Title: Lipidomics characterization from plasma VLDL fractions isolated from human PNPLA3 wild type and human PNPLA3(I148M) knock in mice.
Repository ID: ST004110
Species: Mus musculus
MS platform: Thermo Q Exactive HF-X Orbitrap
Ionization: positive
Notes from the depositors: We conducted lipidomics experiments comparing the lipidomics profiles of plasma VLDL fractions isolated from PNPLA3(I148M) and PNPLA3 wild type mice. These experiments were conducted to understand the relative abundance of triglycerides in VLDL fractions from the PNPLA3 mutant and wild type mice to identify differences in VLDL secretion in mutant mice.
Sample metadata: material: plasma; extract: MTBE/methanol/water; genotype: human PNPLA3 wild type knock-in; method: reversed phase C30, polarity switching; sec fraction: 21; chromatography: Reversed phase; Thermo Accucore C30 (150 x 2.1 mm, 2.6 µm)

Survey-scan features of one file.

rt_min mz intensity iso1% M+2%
19.00 311.1827 1.8e5 - -
19.00 267.1569 1.7e5 - -
19.00 335.2192 1.2e5 - -
19.00 265.1773 1.2e5 - -
19.02 369.2978 2.4e5 - -
19.02 381.1495 1.5e5 - -
19.02 228.1457 1.3e5 - -
19.02 668.6181 1.3e5 - -
19.02 329.1571 1.2e5 - -
19.03 214.1802 1.8e5 - -
19.03 293.1971 1.4e5 - -
19.03 270.1426 1.2e5 - -
19.05 510.4033 1.2e5 - -
19.05 301.1262 1.1e5 - -
19.06 366.1396 1.1e5 - -
19.08 338.1080 1.5e5 - -
19.08 266.2227 1.2e5 - -
19.09 430.3644 1.3e5 - -
19.09 240.1532 1.2e5 - -
19.11 650.6449 4.0e5 42 -
19.11 513.4200 1.2e5 - -
19.12 365.1925 1.2e5 - -
19.12 251.1253 1.1e5 - -
19.13 864.7087 2.3e5 - -
19.13 945.6945 2.0e5 - -
19.13 279.1575 1.5e5 - -
19.13 785.6883 1.4e5 - -
19.13 297.2035 1.4e5 - -
19.13 248.1869 1.3e5 - -
19.15 321.2643 1.6e5 - -
19.15 263.1867 1.4e5 - -
19.15 293.1969 1.3e5 - -
19.15 766.7176 1.3e5 - -
19.16 990.7562 2.5e5 64 -
19.16 669.6291 1.2e5 - -
19.18 272.1856 1.4e5 - -
19.18 262.1132 1.3e5 - -
19.19 1017.8944 3.3e5 62 -
19.19 264.1812 1.3e5 - -
19.19 723.5152 1.1e5 - -
19.21 995.9124 2.2e5 87 60
19.21 429.3189 1.5e5 - -
19.21 276.1568 1.4e5 - -
19.22 335.9782 1.4e5 - -
19.24 261.1962 1.4e5 - -
19.24 341.1116 1.4e5 - -
19.24 477.4784 1.3e5 - -
19.24 212.1758 1.2e5 - -
19.24 285.1921 1.2e5 - -
19.25 591.5650 3.2e5 45 -
19.25 457.2773 2.5e5 - -
19.25 452.3583 1.7e5 - -
19.25 265.1324 1.6e5 - -
19.25 323.1826 1.4e5 - -
19.25 409.3719 1.3e5 - -
19.25 210.0985 1.2e5 - -
19.27 384.3474 1.5e5 - -
19.27 278.2690 1.4e5 - -
19.27 233.1536 1.2e5 - -
19.27 243.0194 1.2e5 - -
19.28 333.2398 1.5e5 - -
19.28 367.1711 1.2e5 - -
19.30 812.6555 5.5e5 56 -
19.30 817.6107 3.6e5 53 -
19.30 224.1502 1.4e5 - -
19.30 496.3850 1.4e5 - -
19.30 740.7006 1.1e5 - -
19.31 255.2179 2.1e5 - -
19.31 210.1602 1.9e5 - -
19.31 338.1080 1.5e5 - -
19.31 360.3238 1.4e5 - -
19.31 271.1765 1.4e5 - -
19.33 413.2662 5.0e5 37 -
19.33 353.2296 1.3e5 - -
19.34 226.0992 2.5e5 - -
19.35 432.2806 1.7e5 - -
19.35 263.1867 1.6e5 - -
19.35 513.4195 1.6e5 - -
19.35 378.3213 1.4e5 - -
19.35 277.2021 1.4e5 - -
19.35 335.2191 1.3e5 - -
19.35 235.1916 1.3e5 - -
19.35 875.7569 1.2e5 - -
19.37 917.7435 3.7e5 - -
19.37 224.8605 1.3e5 - -
19.37 218.1080 1.1e5 - -
19.38 971.7109 4.6e5 87 -
19.38 311.2078 1.5e5 - -
19.38 212.1394 1.4e5 - -
19.38 294.2278 1.1e5 - -
19.38 248.1121 1.1e5 - -
19.38 266.2227 1.1e5 - -
19.40 499.4039 1.4e5 - -
19.40 408.3326 1.4e5 - -
19.40 483.2720 1.3e5 - -
19.40 430.3641 1.2e5 - -
19.40 518.2600 1.1e5 - -
19.40 466.3757 1.1e5 - -
19.40 242.1248 1.1e5 - -
19.40 270.1559 1.1e5 - -
19.41 1016.7717 3.8e5 70 -
19.41 890.7243 2.4e5 62 -
19.41 542.4268 1.8e5 - -
19.41 261.2424 1.6e5 - -
19.41 291.2538 1.6e5 - -
19.41 444.3238 1.5e5 - -
19.41 766.7174 1.4e5 - -
19.41 339.2139 1.4e5 - -
19.41 243.1816 1.1e5 - -
19.43 319.2843 2.1e5 - -
19.43 392.2879 1.2e5 - -
19.44 399.3084 4.8e5 - -
19.44 921.6952 2.0e5 - -
19.44 231.1201 1.8e5 - -
19.44 279.1440 1.2e5 - -
19.44 211.1693 1.2e5 - -
19.44 337.1602 1.1e5 - -
19.44 510.4033 1.1e5 - -
19.46 916.7399 5.5e5 - -
19.46 437.1935 2.3e5 - -
19.46 213.1710 1.9e5 - -
19.46 222.1348 1.6e5 - -
19.46 261.1962 1.6e5 - -
19.46 214.1802 1.5e5 - -
19.46 309.1671 1.1e5 - -
19.47 840.7087 2.1e5 59 -
19.47 381.1496 1.7e5 - -
19.47 281.1597 1.6e5 - -
19.47 293.1722 1.6e5 - -
19.47 286.2377 1.4e5 - -
19.49 680.5788 3.3e5 - -
19.49 262.1131 1.4e5 - -
19.49 222.1714 1.1e5 - -
19.50 688.5218 1.4e5 - -
19.52 331.2092 1.6e5 - -
19.52 276.1568 1.2e5 - -
19.52 991.8696 1.2e5 - -
19.52 301.1263 1.1e5 - -
19.53 406.3292 3.8e5 - -
19.53 443.1831 3.4e5 - -
19.53 278.1602 1.6e5 - -
19.53 311.1444 1.6e5 - -
19.53 220.1057 1.4e5 - -
19.53 210.0851 1.3e5 - -
19.53 240.1899 1.3e5 - -
19.54 561.5723 3.7e5 46 -
19.54 669.6289 1.5e5 - -
19.54 240.1531 1.4e5 - -
19.54 338.1079 1.1e5 - -
19.56 313.1168 2.2e5 - -
19.56 337.2344 2.1e5 - -
19.56 216.1457 1.3e5 - -
19.56 364.3055 1.3e5 - -
19.56 251.1254 1.2e5 - -
19.56 645.6661 1.2e5 - -
19.57 288.2533 2.3e5 - -
19.57 232.1545 1.9e5 - -
19.57 357.1520 1.6e5 - -
19.57 224.8610 1.5e5 - -
19.57 201.1235 1.5e5 - -
19.57 277.2020 1.4e5 - -
19.57 265.0035 1.3e5 - -
19.57 265.1266 1.2e5 - -
19.57 1071.9397 1.1e5 - -
19.57 203.1503 1.1e5 - -
19.59 1013.7928 3.7e5 77 -
19.59 301.1621 2.0e5 - -
19.59 735.6379 1.7e5 - -
19.59 365.1924 1.6e5 - -
19.59 477.4783 1.6e5 - -
19.59 689.6434 1.6e5 - -
19.59 279.1441 1.5e5 - -
19.59 740.5792 1.3e5 - -
19.60 866.7241 4.8e5 56 -
19.60 1063.8101 2.4e5 - -
19.60 295.2242 1.3e5 - -
19.60 229.1048 1.2e5 - -
19.60 210.0985 1.2e5 - -
19.60 240.1081 1.2e5 - -
19.60 272.1857 1.1e5 - -
19.63 483.2721 1.3e5 - -
19.63 513.4199 1.3e5 - -
19.63 413.3238 1.3e5 - -
19.65 277.0694 1.5e5 - -
19.65 429.3190 1.3e5 - -
19.66 265.1325 1.4e5 - -
19.66 204.1239 1.3e5 - -
19.66 274.2015 1.3e5 - -
19.66 248.1504 1.1e5 - -
19.68 816.7084 4.4e5 60 -
19.68 821.6637 2.4e5 - -
19.68 257.1360 1.6e5 - -
19.68 263.1866 1.3e5 - -
19.68 496.3849 1.3e5 - -
19.68 335.2192 1.2e5 - -
19.68 264.1811 1.2e5 - -
19.69 871.6797 1.8e5 - -
19.69 283.1876 1.5e5 - -
19.69 217.1198 1.4e5 - -
19.69 688.5213 1.3e5 - -
19.69 510.4037 1.1e5 - -
19.69 947.9136 1.1e5 - -
19.71 897.6955 3.8e5 80 -
19.71 270.1425 1.5e5 - -
19.71 279.1577 1.2e5 - -
19.72 320.2559 1.6e5 - -
19.72 713.6565 1.5e5 - -
19.72 339.2140 1.5e5 - -
19.73 705.5913 2.1e5 - -
19.73 293.1722 1.3e5 - -
19.75 916.7402 2.1e5 - -
19.75 204.1595 1.8e5 - -
19.75 288.9219 1.2e5 - -
19.75 267.1437 1.2e5 - -
19.76 215.1254 4.6e5 - -
19.76 722.5892 4.2e5 - -
19.76 661.6612 1.8e5 - -
19.76 340.3324 1.4e5 - -
19.76 432.2384 1.3e5 - -
19.76 240.1899 1.2e5 - -
19.76 339.2506 1.2e5 - -
19.76 1071.9400 1.1e5 - -
19.78 279.1440 1.5e5 - -
19.79 791.6924 2.0e5 - -
19.79 409.1984 1.8e5 - -
19.79 207.1492 1.7e5 - -
19.79 740.5790 1.6e5 - -
19.79 341.1118 1.4e5 - -
19.79 265.1269 1.3e5 - -
19.81 989.7006 1.8e5 - -
19.81 297.1671 1.5e5 - -
19.81 686.6563 1.3e5 - -
19.81 335.9781 1.3e5 - -
19.81 266.2227 1.1e5 - -
19.82 231.1592 3.4e5 - -
19.82 266.1475 2.2e5 - -
19.82 432.2807 1.7e5 - -
19.82 323.1826 1.6e5 - -
19.82 329.1572 1.4e5 - -
19.82 761.6734 1.4e5 - -
19.84 344.1761 3.1e5 - -
19.84 241.0957 2.9e5 - -
19.84 207.0853 2.6e5 - -
19.84 212.1587 2.5e5 - -
19.84 679.6353 2.1e5 - -
19.84 840.7089 1.8e5 - -
19.84 378.3214 1.4e5 - -
19.84 357.1520 1.2e5 - -
19.85 251.1115 4.5e5 - -
19.85 325.1983 2.2e5 - -
19.85 408.3325 1.6e5 - -
19.85 311.1447 1.5e5 - -
19.85 814.7151 1.5e5 - -
19.85 252.1449 1.4e5 - -
19.85 333.2398 1.3e5 - -
19.85 245.1609 1.2e5 - -
19.87 231.1351 2.1e5 - -
19.87 668.6177 1.3e5 - -
19.87 229.1048 1.2e5 - -
19.87 311.2078 1.1e5 - -
19.88 844.7301 1.6e5 - -
19.88 281.1598 1.2e5 - -
19.90 939.7775 2.7e5 71 -
19.90 847.6793 2.6e5 - -
19.90 219.0859 1.8e5 - -
19.90 293.1970 1.3e5 - -
19.90 280.2576 1.3e5 - -
19.90 562.5758 1.3e5 - -
19.91 989.7939 5.3e5 67 30
19.91 897.6950 5.1e5 58 -
19.91 939.6870 2.1e5 - -
19.91 277.2021 1.6e5 - -
19.91 286.2376 1.3e5 - -
19.91 279.1581 1.2e5 - -
19.92 244.1405 1.8e5 - -
19.92 257.1725 1.4e5 - -
19.92 267.1931 1.1e5 - -
19.94 409.3121 3.1e5 - -
19.94 283.0803 2.6e5 - -
19.94 341.1570 1.5e5 - -
19.94 337.1603 1.4e5 - -
19.94 309.1673 1.1e5 - -
19.95 320.2560 1.6e5 - -
19.95 202.1438 1.4e5 - -
19.95 243.1815 1.3e5 - -
19.97 268.1021 1.8e5 - -
19.97 335.2190 1.4e5 - -
19.97 740.5785 1.4e5 - -
19.97 743.6783 1.4e5 - -
19.97 241.0696 1.3e5 - -
19.97 294.2278 1.3e5 - -
19.97 261.1961 1.2e5 - -
19.98 213.1097 3.5e5 - -
19.98 287.1466 2.1e5 - -
19.98 269.1605 2.1e5 - -
19.98 280.1760 2.1e5 - -
19.98 875.7564 2.0e5 - -
19.98 761.6731 1.9e5 - -
19.98 281.1722 1.5e5 - -
19.98 859.7613 1.5e5 - -
19.98 224.8612 1.5e5 - -
19.98 272.1857 1.3e5 - -
19.98 270.1559 1.3e5 - -
19.98 240.1081 1.2e5 - -
20.00 276.1068 2.9e5 - -
20.00 432.2382 1.5e5 - -
20.00 672.5265 1.5e5 - -
20.00 967.7985 1.2e5 - -
20.00 279.1441 1.2e5 - -
20.00 220.1056 1.2e5 - -
20.01 965.7014 4.6e5 64 -
20.01 726.6115 2.0e5 - -
20.01 381.1495 1.6e5 - -
20.01 496.3846 1.4e5 - -
20.01 406.2930 1.4e5 - -
20.01 338.1080 1.3e5 - -
20.03 882.7394 3.5e5 58 -
20.03 227.1870 2.6e5 - -
20.03 279.1815 2.6e5 - -
20.03 713.6563 1.6e5 - -
20.03 265.1325 1.6e5 - -
20.03 293.1721 1.4e5 - -
20.04 760.6659 3.8e5 - -
20.04 214.0499 1.5e5 - -
20.04 271.1765 1.4e5 - -
20.06 390.2979 2.2e5 - -
20.06 744.6740 1.9e5 - -
20.07 313.9963 2.0e5 - -
20.07 384.3474 1.8e5 - -
20.07 266.1966 1.8e5 - -
20.07 343.2456 1.5e5 - -
20.07 245.1608 1.2e5 - -
20.09 986.8897 2.8e5 - -
20.09 452.3582 1.8e5 - -
20.09 263.1866 1.6e5 - -
20.09 432.2804 1.5e5 - -
20.10 329.1572 1.3e5 - -
20.11 999.7420 4.0e5 67 -
20.11 759.6734 2.8e5 - -
20.11 725.6883 2.0e5 - -
20.11 372.2802 1.9e5 - -
20.11 915.6846 1.8e5 - -
20.13 275.1237 4.5e5 - -
20.13 939.7763 3.8e5 71 -
20.13 989.7959 2.3e5 - -
20.13 327.1777 1.7e5 - -
20.13 814.7143 1.6e5 - -
20.13 341.1117 1.5e5 - -
20.13 281.1598 1.5e5 - -
20.14 923.7116 4.9e5 - -
20.14 1039.8105 2.6e5 89 61
20.14 308.2432 2.4e5 - -
20.14 847.6795 2.1e5 - -
20.14 258.1562 1.9e5 - -
20.14 340.3322 1.8e5 - -
20.14 549.5366 1.7e5 - -
20.16 222.1349 1.7e5 - -
20.16 261.1962 1.4e5 - -
20.16 419.3150 1.3e5 - -
20.17 406.2929 1.6e5 - -
20.19 941.7019 2.7e5 73 -
20.19 329.1934 2.2e5 - -
20.19 483.2720 1.9e5 - -
20.19 311.1827 1.9e5 - -
20.19 453.3981 1.7e5 - -
20.19 240.1530 1.4e5 - -
20.19 281.2336 1.4e5 - -
20.19 204.1239 1.4e5 - -
20.19 297.1670 1.3e5 - -
20.20 823.6793 5.7e5 66 -
20.20 211.1805 2.8e5 - -
20.20 856.7400 2.7e5 53 -
20.20 889.7614 2.0e5 - -
20.20 204.1596 1.4e5 - -
20.20 283.0701 1.3e5 - -
20.22 932.7709 4.5e5 81 -
20.22 213.1710 2.4e5 - -
20.22 289.1621 2.4e5 - -
20.22 265.1657 2.3e5 - -
20.22 475.3939 1.6e5 - -
20.23 797.6635 3.0e5 - -
20.25 647.6276 1.7e5 - -
20.26 376.3186 4.0e5 - -
20.26 343.2243 2.3e5 - -
20.26 229.1047 1.8e5 - -
20.26 466.3760 1.7e5 - -
20.28 265.2386 2.7e5 - -
20.28 717.6143 2.2e5 - -
20.28 633.6304 2.2e5 - -
20.28 453.3254 1.8e5 - -
20.28 746.5633 1.7e5 - -
20.28 313.1982 1.7e5 - -
20.28 228.1456 1.7e5 - -
20.28 535.5028 1.5e5 - -
20.28 430.3642 1.4e5 - -
20.29 217.6840 2.1e5 - -
20.29 231.1198 2.1e5 - -
20.29 323.1824 1.7e5 - -
20.29 392.2878 1.6e5 - -
20.29 285.1922 1.3e5 - -
